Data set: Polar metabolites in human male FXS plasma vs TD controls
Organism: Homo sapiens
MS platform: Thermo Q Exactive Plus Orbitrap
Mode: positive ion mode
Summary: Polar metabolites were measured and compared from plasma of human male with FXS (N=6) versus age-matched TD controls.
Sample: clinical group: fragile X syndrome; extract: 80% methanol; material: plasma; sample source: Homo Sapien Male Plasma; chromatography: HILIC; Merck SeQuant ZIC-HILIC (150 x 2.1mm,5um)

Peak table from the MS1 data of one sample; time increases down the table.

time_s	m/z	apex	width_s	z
844	107.061	4.8e4	7	-
845	230.150	5.3e4	35	-
845	257.967	4.7e4	52	-
847	720.999	6.3e4	12	-
847	118.090	5.6e4	38	-
847	75.056	4.9e4	26	-
848	124.052	5.1e4	61	-
848	140.107	5.1e4	103	-
849	124.044	5.8e4	35	-
849	218.984	5.3e4	25	-
849	173.128	4.8e4	13	-
849	165.113	4.0e4	13	-
851	105.106	7.2e4	43	-
851	118.091	6.7e4	28	-
851	119.060	5.6e4	97	-
852	778.882	6.2e4	12	-
852	159.076	5.6e4	39	-
854	147.076	6.1e4	91	-
854	188.139	5.0e4	13	-
854	165.102	4.7e4	12	-
855	826.934	8.3e4	7	-
855	274.092	4.6e4	35	-
855	120.091	4.5e4	29	-
858	222.112	5.0e4	7	-
858	239.149	4.0e4	28	-
860	780.882	9.4e4	9	-
860	487.890	4.8e4	12	-
860	123.092	4.3e4	75	-
863	126.103	2.8e5	38	-
863	781.074	7.0e4	12	-
865	124.041	1.6e5	55	-
865	417.376	5.4e4	20	-
867	182.023	4.6e4	41	-
868	97.040	4.7e4	28	-
870	657.234	9.5e4	77	-
870	75.056	4.1e4	12	-
870	230.149	4.1e4	13	-
873	139.106	5.3e4	12	-
873	140.082	4.9e4	14	-
873	79.042	4.6e4	14	-
